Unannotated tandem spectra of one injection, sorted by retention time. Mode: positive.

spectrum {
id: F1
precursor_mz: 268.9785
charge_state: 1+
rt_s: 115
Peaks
mz=268.9780 ab=999
mz=266.9991 ab=24
mz=224.2413 ab=31
mz=137.0459 ab=30
mz=61.9106 ab=21
}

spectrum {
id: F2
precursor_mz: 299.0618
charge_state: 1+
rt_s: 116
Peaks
mz=299.0615 ab=999
mz=285.0270 ab=120
mz=283.0302 ab=151
mz=281.0504 ab=84
mz=224.2460 ab=71
mz=205.8507 ab=64
mz=137.0655 ab=75
mz=136.0616 ab=121
}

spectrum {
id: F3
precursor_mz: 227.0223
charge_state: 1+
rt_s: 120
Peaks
mz=210.9912 ab=575
mz=172.2122 ab=408
mz=118.8895 ab=411
mz=86.0968 ab=999
mz=84.0666 ab=387
mz=66.9190 ab=359
}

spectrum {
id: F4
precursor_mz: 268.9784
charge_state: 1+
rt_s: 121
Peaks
mz=268.9780 ab=999
mz=224.2385 ab=41
mz=180.2580 ab=23
mz=177.4876 ab=22
mz=64.4731 ab=22
}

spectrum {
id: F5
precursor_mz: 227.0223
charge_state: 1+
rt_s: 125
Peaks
mz=227.0186 ab=999
mz=216.8892 ab=98
mz=210.9910 ab=143
mz=203.9400 ab=109
mz=106.9419 ab=84
mz=86.0970 ab=124
mz=61.0099 ab=77
mz=56.9211 ab=73
}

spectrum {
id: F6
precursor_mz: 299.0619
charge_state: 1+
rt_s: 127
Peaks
mz=299.0616 ab=999
mz=285.0267 ab=96
mz=283.0305 ab=185
mz=281.0513 ab=66
mz=269.1148 ab=45
mz=221.0922 ab=69
mz=220.2268 ab=158
}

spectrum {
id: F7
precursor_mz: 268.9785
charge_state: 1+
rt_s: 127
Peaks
mz=268.9780 ab=999
mz=224.2554 ab=29
mz=224.2335 ab=26
mz=157.1001 ab=22
mz=77.1055 ab=21
mz=63.9016 ab=20
}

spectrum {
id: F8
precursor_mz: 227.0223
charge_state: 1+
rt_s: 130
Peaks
mz=227.0187 ab=999
mz=220.9853 ab=260
mz=210.9917 ab=182
mz=165.0342 ab=90
mz=120.8574 ab=88
mz=86.0971 ab=115
}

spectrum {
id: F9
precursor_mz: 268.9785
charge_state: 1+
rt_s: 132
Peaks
mz=268.9781 ab=999
mz=266.9991 ab=21
mz=55.9909 ab=20
mz=50.9491 ab=16
}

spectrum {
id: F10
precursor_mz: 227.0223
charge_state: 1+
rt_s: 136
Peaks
mz=210.9923 ab=892
mz=90.9768 ab=778
mz=86.0969 ab=999
mz=69.0706 ab=470
}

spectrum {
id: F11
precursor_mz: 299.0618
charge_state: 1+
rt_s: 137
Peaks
mz=299.0614 ab=999
mz=285.0292 ab=158
mz=283.0303 ab=175
mz=281.0534 ab=67
mz=249.7210 ab=67
mz=100.9695 ab=56
}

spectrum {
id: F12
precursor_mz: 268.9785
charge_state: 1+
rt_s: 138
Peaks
mz=268.9779 ab=999
mz=224.2497 ab=28
mz=223.6699 ab=23
mz=219.6161 ab=21
mz=181.5364 ab=22
mz=93.9939 ab=22
mz=50.1629 ab=24
}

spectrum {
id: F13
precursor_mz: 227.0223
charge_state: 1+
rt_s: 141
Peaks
mz=216.8911 ab=643
mz=203.9397 ab=631
mz=123.0453 ab=423
mz=86.0971 ab=999
mz=75.9231 ab=514
mz=56.0137 ab=489
}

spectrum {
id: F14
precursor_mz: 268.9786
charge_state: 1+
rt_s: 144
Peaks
mz=268.9780 ab=999
mz=260.1377 ab=21
mz=224.2343 ab=26
mz=212.8890 ab=22
mz=205.7955 ab=24
mz=75.0130 ab=22
mz=56.8899 ab=25
mz=52.9678 ab=19
}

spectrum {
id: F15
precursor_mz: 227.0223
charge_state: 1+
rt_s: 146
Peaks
mz=227.0186 ab=999
mz=210.9912 ab=151
mz=86.0970 ab=267
}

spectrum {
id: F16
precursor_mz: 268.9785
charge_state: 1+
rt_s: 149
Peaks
mz=268.9781 ab=999
mz=220.2101 ab=67
mz=67.0860 ab=25
mz=57.0706 ab=19
}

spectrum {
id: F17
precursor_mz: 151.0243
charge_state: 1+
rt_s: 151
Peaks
mz=151.0242 ab=999
mz=124.8439 ab=170
mz=123.0803 ab=243
mz=117.9662 ab=266
mz=95.0855 ab=284
mz=95.0500 ab=218
mz=91.0576 ab=642
mz=81.0703 ab=211
mz=73.0475 ab=355
mz=67.0549 ab=214
}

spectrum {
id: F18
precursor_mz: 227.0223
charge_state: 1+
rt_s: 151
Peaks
mz=224.2299 ab=632
mz=210.9905 ab=728
mz=203.9381 ab=702
mz=87.0031 ab=500
mz=86.0969 ab=999
mz=83.0863 ab=540
}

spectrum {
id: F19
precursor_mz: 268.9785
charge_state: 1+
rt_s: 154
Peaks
mz=268.9781 ab=999
mz=224.2395 ab=40
mz=50.9332 ab=20
}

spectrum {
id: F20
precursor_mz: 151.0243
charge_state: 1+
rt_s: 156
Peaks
mz=151.0234 ab=999
mz=123.0812 ab=183
mz=117.9658 ab=248
mz=109.0651 ab=284
mz=105.0697 ab=156
mz=95.0858 ab=316
mz=91.0577 ab=550
mz=73.0474 ab=267
mz=72.0259 ab=150
mz=63.9993 ab=141
}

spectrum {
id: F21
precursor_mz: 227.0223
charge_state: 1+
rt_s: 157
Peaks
mz=220.9866 ab=999
mz=220.9654 ab=544
mz=210.9911 ab=897
mz=203.9387 ab=853
mz=107.0866 ab=576
mz=86.0972 ab=745
mz=52.0786 ab=488
}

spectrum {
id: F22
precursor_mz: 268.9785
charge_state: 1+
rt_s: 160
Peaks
mz=268.9778 ab=999
mz=234.1210 ab=22
mz=224.2533 ab=38
mz=224.2314 ab=30
mz=200.0723 ab=22
mz=130.9205 ab=20
mz=122.9352 ab=23
mz=57.0706 ab=26
}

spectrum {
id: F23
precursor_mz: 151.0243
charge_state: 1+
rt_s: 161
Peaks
mz=151.0250 ab=999
mz=128.0189 ab=259
mz=116.9666 ab=225
mz=109.1010 ab=169
mz=109.0655 ab=182
mz=105.0707 ab=276
mz=95.0862 ab=452
mz=91.0580 ab=472
mz=81.0709 ab=278
mz=73.0476 ab=334
}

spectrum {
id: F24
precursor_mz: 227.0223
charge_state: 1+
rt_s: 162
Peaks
mz=227.0183 ab=999
mz=219.1001 ab=89
mz=210.9898 ab=115
mz=182.2283 ab=85
mz=114.9617 ab=79
mz=91.0145 ab=75
mz=90.9771 ab=92
mz=86.0965 ab=91
}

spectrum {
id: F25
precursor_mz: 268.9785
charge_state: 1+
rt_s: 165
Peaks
mz=268.9781 ab=999
mz=136.2395 ab=21
mz=59.3990 ab=24
mz=58.5875 ab=19
mz=52.6583 ab=24
}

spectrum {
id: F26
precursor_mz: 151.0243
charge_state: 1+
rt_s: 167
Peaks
mz=151.0242 ab=999
mz=128.0188 ab=219
mz=123.0814 ab=251
mz=117.9658 ab=254
mz=107.0858 ab=224
mz=95.0859 ab=360
mz=95.0494 ab=284
mz=91.0577 ab=531
mz=81.0706 ab=259
mz=73.0474 ab=477
}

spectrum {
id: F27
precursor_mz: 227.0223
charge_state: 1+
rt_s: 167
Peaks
mz=227.0189 ab=999
mz=224.2347 ab=106
mz=216.8916 ab=174
mz=210.9890 ab=116
mz=166.9723 ab=77
mz=138.8475 ab=84
mz=124.0840 ab=82
mz=86.0969 ab=138
mz=74.8805 ab=89
mz=69.0708 ab=84
}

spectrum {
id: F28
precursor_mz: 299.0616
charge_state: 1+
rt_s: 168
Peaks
mz=299.0614 ab=999
mz=285.0287 ab=150
mz=283.0305 ab=166
mz=281.0522 ab=62
mz=73.0476 ab=60
}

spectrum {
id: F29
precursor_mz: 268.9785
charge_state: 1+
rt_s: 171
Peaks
mz=268.9783 ab=999
mz=266.9987 ab=27
mz=224.2480 ab=20
mz=95.0189 ab=21
}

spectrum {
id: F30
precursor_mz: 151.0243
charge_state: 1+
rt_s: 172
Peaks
mz=151.0243 ab=999
mz=146.9315 ab=191
mz=117.9657 ab=398
mz=105.0708 ab=279
mz=95.0863 ab=245
mz=91.0574 ab=585
mz=81.0701 ab=327
mz=73.0473 ab=385
mz=50.9203 ab=168
}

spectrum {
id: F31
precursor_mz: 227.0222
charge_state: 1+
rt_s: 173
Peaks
mz=227.0183 ab=999
mz=224.2332 ab=119
mz=210.9910 ab=198
mz=97.1263 ab=90
mz=90.9772 ab=137
}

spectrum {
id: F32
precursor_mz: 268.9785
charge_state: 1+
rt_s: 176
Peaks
mz=268.9778 ab=999
mz=222.4686 ab=38
mz=69.7644 ab=19
mz=63.2076 ab=17
mz=59.2209 ab=21
mz=52.7677 ab=17
mz=51.0747 ab=18
}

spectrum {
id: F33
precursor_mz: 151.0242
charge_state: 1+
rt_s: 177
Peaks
mz=151.0246 ab=999
mz=123.0808 ab=249
mz=117.9666 ab=247
mz=109.0651 ab=389
mz=105.0701 ab=212
mz=95.0860 ab=274
mz=91.0578 ab=587
mz=81.0702 ab=252
mz=75.0442 ab=203
mz=73.0475 ab=459
}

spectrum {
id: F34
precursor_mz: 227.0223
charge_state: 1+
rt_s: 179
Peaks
mz=216.8897 ab=565
mz=90.9769 ab=704
mz=86.0970 ab=999
}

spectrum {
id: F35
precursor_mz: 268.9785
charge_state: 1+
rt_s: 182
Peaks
mz=268.9781 ab=999
mz=220.2289 ab=29
mz=220.2079 ab=39
mz=200.8774 ab=23
mz=197.2389 ab=27
mz=51.9209 ab=19
}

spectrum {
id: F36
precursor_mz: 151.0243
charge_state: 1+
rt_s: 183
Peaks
mz=151.0238 ab=999
mz=128.0186 ab=150
mz=123.0807 ab=200
mz=117.9664 ab=255
mz=109.0655 ab=186
mz=95.0860 ab=289
mz=91.0575 ab=252
mz=81.0704 ab=165
mz=75.0266 ab=161
mz=73.0476 ab=250
}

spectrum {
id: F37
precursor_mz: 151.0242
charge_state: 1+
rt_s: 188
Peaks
mz=151.0245 ab=999
mz=128.0192 ab=240
mz=123.0805 ab=428
mz=109.0652 ab=280
mz=105.0334 ab=331
mz=95.0857 ab=220
mz=91.0577 ab=622
mz=81.0703 ab=282
mz=79.0549 ab=227
mz=73.0473 ab=246
}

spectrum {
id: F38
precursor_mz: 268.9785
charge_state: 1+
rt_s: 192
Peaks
mz=268.9779 ab=999
mz=220.2162 ab=47
mz=220.1931 ab=55
mz=116.9917 ab=23
mz=54.9490 ab=22
}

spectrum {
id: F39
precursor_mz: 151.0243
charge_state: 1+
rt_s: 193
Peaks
mz=151.0244 ab=999
mz=123.0806 ab=404
mz=117.9664 ab=318
mz=116.9663 ab=329
mz=109.0649 ab=289
mz=105.0704 ab=325
mz=105.0338 ab=830
mz=95.0862 ab=284
mz=91.0579 ab=506
mz=73.0474 ab=390
}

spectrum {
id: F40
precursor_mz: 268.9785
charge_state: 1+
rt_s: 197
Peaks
mz=268.9775 ab=999
mz=221.8103 ab=29
mz=220.2204 ab=49
mz=220.1975 ab=52
}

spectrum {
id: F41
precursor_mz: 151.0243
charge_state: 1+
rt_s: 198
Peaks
mz=151.0244 ab=999
mz=128.0185 ab=220
mz=123.0805 ab=306
mz=109.0647 ab=229
mz=95.0859 ab=296
mz=91.0583 ab=235
mz=81.9451 ab=231
mz=81.0706 ab=336
mz=73.0477 ab=216
mz=67.0549 ab=225
}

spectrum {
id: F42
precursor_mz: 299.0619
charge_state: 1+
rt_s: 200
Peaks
mz=299.0620 ab=999
mz=285.0280 ab=71
mz=283.0307 ab=176
mz=281.0514 ab=58
mz=265.0211 ab=53
mz=222.8125 ab=103
mz=114.0829 ab=46
mz=89.0132 ab=43
mz=73.0473 ab=58
mz=60.0094 ab=45
}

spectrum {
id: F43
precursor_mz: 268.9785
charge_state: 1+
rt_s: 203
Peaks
mz=268.9781 ab=999
mz=266.9997 ab=30
mz=241.7488 ab=30
mz=217.2056 ab=180
mz=92.1115 ab=26
}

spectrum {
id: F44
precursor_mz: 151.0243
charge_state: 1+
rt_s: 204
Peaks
mz=151.0237 ab=999
mz=128.0188 ab=316
mz=123.0804 ab=334
mz=117.9660 ab=364
mz=109.0653 ab=297
mz=105.0701 ab=283
mz=95.0856 ab=658
mz=91.0582 ab=236
mz=75.0265 ab=231
mz=73.0473 ab=460
}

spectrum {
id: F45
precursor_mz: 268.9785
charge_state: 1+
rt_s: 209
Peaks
mz=268.9784 ab=999
mz=257.9892 ab=27
mz=224.2444 ab=35
mz=65.0087 ab=30
mz=54.9084 ab=22
}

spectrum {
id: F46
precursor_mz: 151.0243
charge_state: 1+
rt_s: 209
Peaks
mz=151.0243 ab=999
mz=128.0197 ab=219
mz=99.9733 ab=191
mz=95.0857 ab=276
mz=91.0580 ab=261
}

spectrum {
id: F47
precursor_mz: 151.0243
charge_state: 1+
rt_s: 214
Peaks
mz=151.0240 ab=999
mz=128.0186 ab=195
mz=123.0812 ab=237
mz=109.0653 ab=200
mz=97.0640 ab=199
mz=95.0857 ab=363
mz=95.0342 ab=219
mz=91.0577 ab=199
mz=81.0704 ab=367
mz=67.0547 ab=218
}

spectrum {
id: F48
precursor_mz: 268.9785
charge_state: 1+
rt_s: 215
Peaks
mz=268.9779 ab=999
mz=266.9987 ab=36
mz=175.6739 ab=33
mz=117.3469 ab=30
mz=91.1229 ab=28
mz=77.8630 ab=29
}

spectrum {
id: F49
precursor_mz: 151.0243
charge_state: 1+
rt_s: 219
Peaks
mz=151.0244 ab=999
mz=123.0810 ab=279
mz=117.9666 ab=197
mz=109.0650 ab=230
mz=105.0705 ab=280
mz=95.0856 ab=225
mz=91.0578 ab=212
mz=81.0705 ab=202
mz=73.0476 ab=350
}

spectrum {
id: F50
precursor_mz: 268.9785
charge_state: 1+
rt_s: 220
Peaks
mz=268.9780 ab=999
mz=244.2933 ab=30
mz=226.3304 ab=32
mz=221.5738 ab=75
mz=154.3334 ab=33
mz=135.4050 ab=28
mz=65.6309 ab=33
mz=52.7337 ab=34
}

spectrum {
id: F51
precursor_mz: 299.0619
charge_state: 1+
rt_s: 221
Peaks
mz=299.0616 ab=999
mz=285.0293 ab=96
mz=283.0313 ab=158
mz=222.2675 ab=48
mz=71.9834 ab=44
}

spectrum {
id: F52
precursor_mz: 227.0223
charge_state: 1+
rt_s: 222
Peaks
mz=210.9903 ab=537
mz=203.9382 ab=459
mz=119.1147 ab=394
mz=86.0968 ab=999
mz=83.0858 ab=368
mz=67.9360 ab=360
}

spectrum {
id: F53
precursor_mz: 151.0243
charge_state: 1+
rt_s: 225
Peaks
mz=151.0244 ab=999
mz=128.0197 ab=308
mz=123.0804 ab=422
mz=117.9660 ab=299
mz=109.0651 ab=241
mz=105.0696 ab=308
mz=75.0267 ab=337
mz=67.0546 ab=229
}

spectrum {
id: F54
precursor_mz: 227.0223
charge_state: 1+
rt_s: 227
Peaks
mz=90.9772 ab=999
mz=87.8881 ab=641
mz=86.0970 ab=761
mz=60.0325 ab=607
}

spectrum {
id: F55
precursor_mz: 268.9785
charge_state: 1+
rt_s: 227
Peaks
mz=268.9780 ab=999
mz=233.2493 ab=29
mz=224.2490 ab=48
mz=185.1569 ab=31
mz=169.0716 ab=31
}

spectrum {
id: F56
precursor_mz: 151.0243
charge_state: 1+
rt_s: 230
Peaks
mz=151.0246 ab=999
mz=144.9621 ab=257
mz=117.9669 ab=267
mz=116.9670 ab=219
mz=109.1020 ab=231
mz=109.0655 ab=307
mz=98.9704 ab=221
mz=95.0861 ab=623
mz=81.0704 ab=383
mz=73.0470 ab=330
}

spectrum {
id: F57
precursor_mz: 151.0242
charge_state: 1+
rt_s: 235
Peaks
mz=151.0244 ab=999
mz=140.9820 ab=173
mz=123.0808 ab=272
mz=117.9664 ab=160
mz=109.1019 ab=148
mz=95.0859 ab=207
mz=91.0578 ab=219
mz=81.0706 ab=207
}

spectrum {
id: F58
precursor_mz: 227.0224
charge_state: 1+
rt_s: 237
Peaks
mz=96.0039 ab=619
mz=90.9772 ab=901
mz=86.0967 ab=999
mz=60.8890 ab=612
mz=57.0472 ab=603
}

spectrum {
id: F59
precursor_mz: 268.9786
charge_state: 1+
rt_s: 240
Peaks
mz=268.9781 ab=999
mz=266.9997 ab=57
mz=224.2439 ab=52
mz=50.9515 ab=40
}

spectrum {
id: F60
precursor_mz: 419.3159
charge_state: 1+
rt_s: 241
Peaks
mz=149.0234 ab=960
mz=85.1017 ab=395
mz=71.0861 ab=999
mz=57.0706 ab=388
}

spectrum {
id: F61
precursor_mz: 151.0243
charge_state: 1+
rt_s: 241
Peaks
mz=151.0245 ab=999
mz=123.0808 ab=362
mz=117.9663 ab=343
mz=109.0654 ab=376
mz=105.0700 ab=209
mz=95.0859 ab=388
mz=91.0574 ab=217
mz=56.9125 ab=204
}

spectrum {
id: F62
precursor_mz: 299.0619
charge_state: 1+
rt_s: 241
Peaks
mz=299.0619 ab=999
mz=285.0280 ab=150
mz=283.0300 ab=199
mz=152.8179 ab=70
mz=104.9035 ab=62
mz=87.9604 ab=75
}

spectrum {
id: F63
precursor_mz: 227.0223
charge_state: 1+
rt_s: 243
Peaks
mz=210.9906 ab=800
mz=90.9771 ab=850
mz=86.0970 ab=999
}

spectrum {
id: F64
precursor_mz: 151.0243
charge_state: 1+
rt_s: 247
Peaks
mz=151.0245 ab=999
mz=123.0808 ab=311
mz=117.9667 ab=238
mz=107.0861 ab=186
mz=97.8934 ab=164
mz=95.0859 ab=262
mz=91.0577 ab=193
mz=81.0708 ab=208
mz=61.0284 ab=153
mz=60.9472 ab=185
}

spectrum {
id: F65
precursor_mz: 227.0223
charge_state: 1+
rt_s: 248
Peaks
mz=200.8468 ab=409
mz=134.9464 ab=448
mz=86.0969 ab=999
}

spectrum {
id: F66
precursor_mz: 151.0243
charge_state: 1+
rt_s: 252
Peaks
mz=151.0245 ab=999
mz=128.0196 ab=284
mz=125.8990 ab=205
mz=123.0800 ab=293
mz=109.0653 ab=383
mz=95.0859 ab=291
mz=91.9361 ab=178
mz=91.0577 ab=211
mz=73.0485 ab=183
mz=66.0397 ab=215
}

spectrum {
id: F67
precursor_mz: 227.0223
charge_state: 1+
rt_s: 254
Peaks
mz=227.0190 ab=999
mz=224.2644 ab=185
mz=203.9379 ab=166
mz=103.9322 ab=130
mz=90.9770 ab=143
mz=86.0968 ab=251
}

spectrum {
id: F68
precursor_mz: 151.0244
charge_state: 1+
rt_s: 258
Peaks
mz=151.0242 ab=999
mz=123.0805 ab=307
mz=117.9659 ab=331
mz=109.1014 ab=241
mz=105.0709 ab=187
mz=95.0858 ab=328
mz=91.0585 ab=194
mz=75.0270 ab=181
mz=73.0473 ab=208
}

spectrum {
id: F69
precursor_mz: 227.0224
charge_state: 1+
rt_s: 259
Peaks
mz=206.7549 ab=696
mz=137.0585 ab=670
mz=90.9773 ab=999
mz=86.0970 ab=919
mz=78.9387 ab=736
mz=65.9232 ab=690
mz=51.0070 ab=610
}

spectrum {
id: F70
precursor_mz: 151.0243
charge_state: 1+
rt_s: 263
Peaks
mz=151.0243 ab=999
mz=123.0811 ab=271
mz=117.9660 ab=330
mz=109.0651 ab=333
mz=105.0701 ab=299
mz=95.0859 ab=305
mz=91.0582 ab=327
mz=73.0226 ab=227
mz=55.9298 ab=188
}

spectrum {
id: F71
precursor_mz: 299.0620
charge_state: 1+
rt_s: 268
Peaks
mz=299.0620 ab=999
mz=285.0294 ab=145
mz=283.0310 ab=232
mz=259.1164 ab=72
mz=220.9855 ab=139
mz=91.0580 ab=62
mz=73.0474 ab=77
}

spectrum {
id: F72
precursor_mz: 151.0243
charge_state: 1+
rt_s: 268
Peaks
mz=151.0244 ab=999
mz=123.0808 ab=249
mz=117.9666 ab=210
mz=105.0703 ab=306
mz=95.0857 ab=207
mz=91.0578 ab=323
mz=81.0705 ab=274
}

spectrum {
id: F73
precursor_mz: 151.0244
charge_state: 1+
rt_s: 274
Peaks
mz=151.0245 ab=999
mz=109.0652 ab=263
mz=95.0859 ab=302
mz=81.0706 ab=226
mz=66.9644 ab=195
}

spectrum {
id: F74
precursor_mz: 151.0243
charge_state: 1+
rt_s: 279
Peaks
mz=151.0240 ab=999
mz=128.0189 ab=192
mz=107.0858 ab=197
mz=96.8671 ab=181
mz=95.0858 ab=313
mz=91.0577 ab=155
mz=81.0700 ab=194
}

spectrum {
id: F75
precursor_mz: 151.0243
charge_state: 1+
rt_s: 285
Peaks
mz=151.0244 ab=999
mz=146.0302 ab=213
mz=117.9664 ab=290
mz=95.0862 ab=279
mz=81.0705 ab=337
mz=67.0546 ab=207
mz=51.0740 ab=190
}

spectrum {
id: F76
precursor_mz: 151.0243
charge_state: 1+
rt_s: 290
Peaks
mz=151.0242 ab=999
mz=99.9638 ab=176
mz=95.0858 ab=434
mz=81.0705 ab=327
mz=67.0549 ab=269
}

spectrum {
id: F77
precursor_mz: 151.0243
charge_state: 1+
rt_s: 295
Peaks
mz=151.0246 ab=999
mz=128.0200 ab=300
mz=123.0814 ab=219
mz=116.9663 ab=214
mz=109.0648 ab=242
mz=107.0861 ab=270
mz=105.0705 ab=314
mz=95.0859 ab=375
mz=73.0477 ab=192
mz=55.0597 ab=201
}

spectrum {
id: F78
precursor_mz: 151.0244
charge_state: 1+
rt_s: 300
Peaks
mz=151.0242 ab=999
mz=105.0697 ab=200
mz=95.0860 ab=534
mz=95.0494 ab=328
}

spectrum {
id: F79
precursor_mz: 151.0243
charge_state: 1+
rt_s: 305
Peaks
mz=151.0244 ab=999
mz=128.0187 ab=194
mz=123.0809 ab=252
mz=112.9903 ab=186
mz=109.1018 ab=186
mz=109.0648 ab=295
mz=86.9250 ab=181
mz=81.0704 ab=305
}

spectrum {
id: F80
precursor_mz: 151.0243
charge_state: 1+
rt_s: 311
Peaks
mz=151.0242 ab=999
mz=128.0184 ab=263
mz=123.0811 ab=252
mz=105.0701 ab=371
mz=95.0859 ab=564
mz=95.0496 ab=285
mz=91.0573 ab=277
mz=81.0700 ab=358
}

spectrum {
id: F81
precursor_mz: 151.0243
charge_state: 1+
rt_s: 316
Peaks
mz=151.0239 ab=999
mz=131.0232 ab=264
mz=128.0192 ab=395
mz=123.0803 ab=352
mz=105.0707 ab=277
mz=95.0858 ab=614
}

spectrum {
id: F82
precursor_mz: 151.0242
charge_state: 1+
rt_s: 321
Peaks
mz=151.0243 ab=999
mz=128.0199 ab=227
mz=123.0808 ab=200
mz=109.0653 ab=305
mz=105.0702 ab=262
mz=81.0703 ab=239
mz=75.0268 ab=201
mz=73.0475 ab=160
}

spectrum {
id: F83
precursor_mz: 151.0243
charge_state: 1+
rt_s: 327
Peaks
mz=151.0241 ab=999
mz=123.0805 ab=273
mz=117.9661 ab=299
mz=109.1203 ab=206
mz=95.0862 ab=296
mz=93.0375 ab=260
mz=91.0574 ab=234
mz=81.0708 ab=272
mz=75.0443 ab=244
mz=68.9913 ab=203
}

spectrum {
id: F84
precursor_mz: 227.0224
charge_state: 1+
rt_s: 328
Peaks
mz=227.0187 ab=999
mz=210.9906 ab=174
mz=90.9770 ab=410
mz=86.0970 ab=272
}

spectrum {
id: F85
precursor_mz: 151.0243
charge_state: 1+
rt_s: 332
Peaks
mz=151.0242 ab=999
mz=140.9830 ab=254
mz=128.0199 ab=294
mz=123.0806 ab=364
mz=117.9668 ab=367
mz=112.9412 ab=269
mz=109.0648 ab=588
mz=107.0861 ab=248
mz=105.0695 ab=321
mz=73.0475 ab=317
}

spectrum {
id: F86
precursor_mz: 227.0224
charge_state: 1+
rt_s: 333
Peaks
mz=227.0213 ab=999
mz=224.2477 ab=434
mz=210.9926 ab=416
mz=122.8517 ab=317
mz=114.0916 ab=388
mz=90.9772 ab=640
mz=86.0970 ab=480
mz=81.0277 ab=315
}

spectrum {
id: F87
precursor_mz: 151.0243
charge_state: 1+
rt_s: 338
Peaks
mz=151.0243 ab=999
mz=123.0805 ab=340
mz=117.9665 ab=295
mz=107.0496 ab=345
mz=105.0703 ab=307
mz=95.0858 ab=456
mz=91.0574 ab=234
mz=81.0703 ab=369
mz=75.0268 ab=271
}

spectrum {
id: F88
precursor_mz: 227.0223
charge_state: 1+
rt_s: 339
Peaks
mz=210.9903 ab=390
mz=210.8604 ab=373
mz=203.9372 ab=448
mz=90.9770 ab=999
mz=86.0969 ab=579
}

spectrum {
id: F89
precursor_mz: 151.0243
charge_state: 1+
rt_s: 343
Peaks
mz=151.0241 ab=999
mz=128.0194 ab=299
mz=123.0805 ab=340
mz=109.1016 ab=205
mz=105.0704 ab=262
mz=95.0859 ab=282
mz=81.0700 ab=278
}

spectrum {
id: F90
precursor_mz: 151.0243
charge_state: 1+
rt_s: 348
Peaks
mz=151.0244 ab=999
mz=133.9086 ab=148
mz=123.0803 ab=303
mz=109.1018 ab=157
mz=109.0647 ab=196
mz=107.0860 ab=204
mz=95.0858 ab=280
mz=93.0545 ab=191
mz=77.9545 ab=167
}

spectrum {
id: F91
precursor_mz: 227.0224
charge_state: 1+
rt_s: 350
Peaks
mz=222.8243 ab=844
mz=90.9774 ab=893
mz=86.0968 ab=999
mz=75.9025 ab=466
}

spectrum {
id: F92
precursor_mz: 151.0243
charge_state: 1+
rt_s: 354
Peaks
mz=151.0242 ab=999
mz=143.1412 ab=228
mz=126.1077 ab=221
mz=123.1167 ab=224
mz=109.1011 ab=238
mz=109.0653 ab=389
mz=107.0855 ab=308
mz=95.0858 ab=440
mz=93.0705 ab=200
mz=81.0701 ab=421
}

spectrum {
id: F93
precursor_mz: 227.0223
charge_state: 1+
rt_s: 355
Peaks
mz=227.0216 ab=999
mz=169.0976 ab=391
mz=90.9771 ab=986
mz=86.0972 ab=713
}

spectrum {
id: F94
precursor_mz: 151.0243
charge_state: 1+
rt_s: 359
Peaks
mz=151.0241 ab=999
mz=128.0197 ab=327
mz=120.0614 ab=259
mz=109.1013 ab=529
mz=109.0644 ab=440
mz=81.0703 ab=325
mz=60.9905 ab=254
}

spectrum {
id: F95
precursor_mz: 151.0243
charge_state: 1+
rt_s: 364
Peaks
mz=151.0242 ab=999
mz=135.0685 ab=177
mz=128.0196 ab=214
mz=123.0795 ab=199
mz=117.9659 ab=194
mz=109.1018 ab=191
mz=107.0861 ab=205
mz=95.0858 ab=212
mz=81.0711 ab=191
mz=73.0472 ab=238
}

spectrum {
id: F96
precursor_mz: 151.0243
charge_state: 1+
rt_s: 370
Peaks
mz=151.0235 ab=999
mz=146.0295 ab=181
mz=109.0651 ab=238
mz=105.0702 ab=503
mz=95.0861 ab=234
mz=81.0703 ab=234
}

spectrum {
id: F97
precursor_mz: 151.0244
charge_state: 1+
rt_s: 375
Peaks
mz=151.0234 ab=999
mz=129.8954 ab=166
mz=128.0196 ab=234
mz=123.0807 ab=261
mz=109.0646 ab=229
mz=105.0704 ab=280
mz=95.0856 ab=181
mz=93.0697 ab=186
mz=81.0706 ab=200
}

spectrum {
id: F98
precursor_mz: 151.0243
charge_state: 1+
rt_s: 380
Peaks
mz=151.0246 ab=999
mz=128.0197 ab=274
mz=109.1020 ab=285
mz=109.0652 ab=435
mz=101.9358 ab=180
mz=95.0858 ab=211
mz=91.0575 ab=169
}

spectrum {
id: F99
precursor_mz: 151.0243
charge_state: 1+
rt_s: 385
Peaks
mz=151.0239 ab=999
mz=128.0194 ab=305
mz=123.0806 ab=365
mz=109.0650 ab=403
mz=105.0703 ab=377
mz=95.0858 ab=350
mz=93.0701 ab=273
mz=93.0541 ab=232
mz=81.0703 ab=406
}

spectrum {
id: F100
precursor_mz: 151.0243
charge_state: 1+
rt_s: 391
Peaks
mz=151.0244 ab=999
mz=128.0198 ab=433
mz=123.0810 ab=285
mz=109.0654 ab=342
mz=93.0704 ab=269
mz=81.0705 ab=288
mz=73.0477 ab=290
mz=59.9442 ab=212
}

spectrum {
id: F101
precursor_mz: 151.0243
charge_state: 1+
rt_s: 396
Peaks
mz=151.0246 ab=999
mz=109.1021 ab=238
mz=109.0650 ab=480
mz=105.0701 ab=404
mz=95.0860 ab=478
mz=92.9679 ab=290
}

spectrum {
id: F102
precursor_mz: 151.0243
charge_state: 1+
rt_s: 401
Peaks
mz=151.0245 ab=999
mz=123.0808 ab=288
mz=109.1012 ab=280
mz=107.0855 ab=318
mz=105.0703 ab=260
mz=95.0860 ab=294
mz=93.0702 ab=366
}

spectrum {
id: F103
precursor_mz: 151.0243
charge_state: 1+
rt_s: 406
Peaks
mz=151.0247 ab=999
mz=128.0194 ab=277
mz=123.0799 ab=246
mz=109.1015 ab=220
mz=109.0652 ab=252
mz=95.0859 ab=346
mz=93.0702 ab=404
mz=81.0704 ab=370
mz=71.8931 ab=266
}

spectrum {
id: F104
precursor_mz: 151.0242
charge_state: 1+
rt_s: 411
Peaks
mz=151.0238 ab=999
mz=109.0652 ab=270
mz=105.0704 ab=229
mz=95.0859 ab=399
mz=93.0703 ab=413
mz=87.0783 ab=197
mz=81.0704 ab=329
}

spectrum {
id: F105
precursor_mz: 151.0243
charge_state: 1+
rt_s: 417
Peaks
mz=151.0241 ab=999
mz=109.1016 ab=269
mz=109.0649 ab=445
mz=107.0858 ab=285
mz=105.0706 ab=239
mz=95.0861 ab=349
mz=95.0496 ab=214
mz=93.0703 ab=317
}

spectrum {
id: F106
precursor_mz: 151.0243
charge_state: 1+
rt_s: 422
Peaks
mz=151.0242 ab=999
mz=128.0191 ab=391
mz=109.1011 ab=313
mz=109.0655 ab=315
mz=105.0699 ab=405
mz=93.0706 ab=398
mz=81.0707 ab=317
}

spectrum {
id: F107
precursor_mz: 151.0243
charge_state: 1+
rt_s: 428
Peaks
mz=151.0239 ab=999
mz=133.1015 ab=290
mz=123.0805 ab=334
mz=115.0929 ab=234
mz=109.0650 ab=403
mz=105.0701 ab=342
mz=95.0859 ab=462
mz=95.0475 ab=251
mz=93.0703 ab=471
mz=63.0611 ab=226
}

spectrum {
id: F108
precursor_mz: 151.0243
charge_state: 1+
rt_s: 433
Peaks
mz=151.0240 ab=999
mz=149.0922 ab=235
mz=128.0191 ab=400
mz=123.0805 ab=356
mz=109.0649 ab=445
mz=95.0861 ab=369
mz=93.0701 ab=388
mz=79.0549 ab=213
mz=54.9338 ab=198
}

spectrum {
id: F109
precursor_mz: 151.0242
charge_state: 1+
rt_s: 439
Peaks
mz=151.0243 ab=999
mz=128.0196 ab=292
mz=109.1017 ab=300
mz=109.0649 ab=442
mz=107.0861 ab=236
mz=95.0862 ab=348
mz=95.0493 ab=269
mz=93.0706 ab=203
mz=81.0707 ab=205
mz=67.0550 ab=192
}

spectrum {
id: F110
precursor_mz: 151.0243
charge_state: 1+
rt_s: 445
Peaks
mz=151.0245 ab=999
mz=109.0654 ab=310
mz=107.0857 ab=332
mz=95.0859 ab=599
mz=81.9458 ab=271
mz=81.0705 ab=258
mz=61.0249 ab=290
}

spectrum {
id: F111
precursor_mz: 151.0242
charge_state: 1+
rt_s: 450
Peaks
mz=151.0246 ab=999
mz=128.0193 ab=444
mz=109.1016 ab=347
mz=109.0649 ab=392
mz=81.0701 ab=350
mz=67.0205 ab=283
}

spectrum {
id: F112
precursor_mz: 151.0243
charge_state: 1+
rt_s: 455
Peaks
mz=151.0240 ab=999
mz=146.0293 ab=314
mz=109.0653 ab=419
mz=107.0865 ab=364
mz=105.0698 ab=320
mz=95.0852 ab=333
mz=69.9240 ab=262
mz=65.9030 ab=228
}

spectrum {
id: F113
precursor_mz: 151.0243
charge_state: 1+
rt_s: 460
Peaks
mz=151.0241 ab=999
mz=133.1011 ab=305
mz=128.0191 ab=428
mz=123.0801 ab=438
mz=109.0653 ab=364
mz=105.0703 ab=344
mz=95.0494 ab=288
mz=93.0550 ab=283
mz=86.9930 ab=257
mz=81.0701 ab=278
}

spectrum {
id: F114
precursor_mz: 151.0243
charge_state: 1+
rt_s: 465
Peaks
mz=151.0243 ab=999
mz=128.0193 ab=314
mz=109.1014 ab=217
mz=109.0654 ab=265
mz=105.0702 ab=221
mz=100.0247 ab=251
mz=95.0868 ab=211
mz=81.0704 ab=243
mz=70.0698 ab=173
}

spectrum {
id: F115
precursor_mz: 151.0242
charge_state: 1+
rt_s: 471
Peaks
mz=151.0243 ab=999
mz=128.0189 ab=552
mz=123.0802 ab=317
mz=109.1017 ab=326
mz=109.0651 ab=320
mz=95.0859 ab=295
mz=81.0699 ab=364
mz=67.0549 ab=365
}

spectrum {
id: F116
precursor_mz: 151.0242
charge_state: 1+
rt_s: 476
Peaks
mz=151.0246 ab=999
mz=128.0199 ab=522
mz=123.0804 ab=380
mz=107.0859 ab=323
mz=95.0860 ab=489
mz=81.0705 ab=234
}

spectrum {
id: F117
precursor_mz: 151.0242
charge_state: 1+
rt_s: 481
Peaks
mz=151.0240 ab=999
mz=109.1021 ab=202
mz=109.0651 ab=396
mz=105.0699 ab=239
mz=95.0861 ab=265
mz=93.0704 ab=256
}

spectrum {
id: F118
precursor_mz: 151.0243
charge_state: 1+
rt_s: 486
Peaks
mz=151.0246 ab=999
mz=128.0198 ab=370
mz=123.0805 ab=395
mz=109.0652 ab=525
mz=105.9024 ab=255
mz=95.0861 ab=358
mz=81.0704 ab=346
mz=74.1029 ab=224
mz=67.0546 ab=295
}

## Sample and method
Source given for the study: Cyanobacteria
MS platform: Q Exactive HF
Study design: Twenty cyanobacterial strains were grown in shaking flasks to build reference metabolomes for microbeMASST. Supernatants were extracted by solid phase extraction and cell pellets with 80% methanol, so each strain is measured in two extract types.
Preparation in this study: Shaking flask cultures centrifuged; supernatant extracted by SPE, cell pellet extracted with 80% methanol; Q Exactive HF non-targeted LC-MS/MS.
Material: cell pellet
Extract: 80% methanol
Setting: shaking flask culture
Title: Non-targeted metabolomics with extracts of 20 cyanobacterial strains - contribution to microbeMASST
